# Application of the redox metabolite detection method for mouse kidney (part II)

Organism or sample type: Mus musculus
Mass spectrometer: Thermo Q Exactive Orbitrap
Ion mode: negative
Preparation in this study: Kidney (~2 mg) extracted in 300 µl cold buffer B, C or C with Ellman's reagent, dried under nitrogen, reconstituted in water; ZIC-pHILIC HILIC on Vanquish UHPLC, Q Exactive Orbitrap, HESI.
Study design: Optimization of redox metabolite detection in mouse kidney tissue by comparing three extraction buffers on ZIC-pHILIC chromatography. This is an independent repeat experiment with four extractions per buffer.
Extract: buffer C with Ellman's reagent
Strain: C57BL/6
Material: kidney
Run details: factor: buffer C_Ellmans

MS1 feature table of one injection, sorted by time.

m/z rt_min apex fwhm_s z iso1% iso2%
664.119 8.26 9.6e4 13 - - -
312.168 8.26 8.3e4 12 - - -
530.016 8.28 1.5e5 13 - - -
259.984 8.28 1.2e5 3 - - -
364.990 8.28 1.0e5 6 - - -
196.984 8.28 2.1e5 40 - - -
551.997 8.28 1.5e5 9 1 26 -
217.048 8.28 1.3e5 16 - - -
158.127 8.28 1.0e5 40 - - -
169.087 8.28 9.7e4 24 - - -
125.900 8.28 9.4e4 10 - - -
335.026 8.30 9.6e4 15 - - -
88.004 8.31 9.2e5 25 - - -
144.006 8.31 6.6e5 24 - - -
161.009 8.31 5.4e5 50 - - -
123.902 8.31 3.3e5 56 - - -
574.086 8.31 2.0e5 9 - - -
338.045 8.31 1.7e5 22 1 33 -
370.063 8.31 1.0e5 9 - - -
286.539 8.31 9.7e4 6 - - -
358.040 8.31 9.2e4 9 - - -
274.130 8.31 9.0e4 12 - - -
390.982 8.31 7.8e4 4 - - -
303.120 8.33 7.4e4 10 - - -
121.029 8.33 5.6e5 66 - - -
160.025 8.33 5.6e5 19 - - -
100.040 8.33 1.6e5 21 - - -
133.014 8.33 1.4e5 37 - - -
594.063 8.33 1.1e5 11 - - -
172.025 8.33 1.0e5 34 - - -
119.050 8.33 8.0e4 16 - - -
86.025 8.33 7.8e4 18 - - -
110.025 8.33 7.6e4 19 - - -
157.051 8.33 7.1e4 15 - - -
336.057 8.36 3.3e5 13 - - -
403.061 8.36 2.6e5 12 1 13 -
177.092 8.36 2.6e5 172 - - -
372.124 8.36 2.2e5 12 1 19 -
306.985 8.36 2.1e5 4 - - -
116.960 8.36 1.8e5 40 - - -
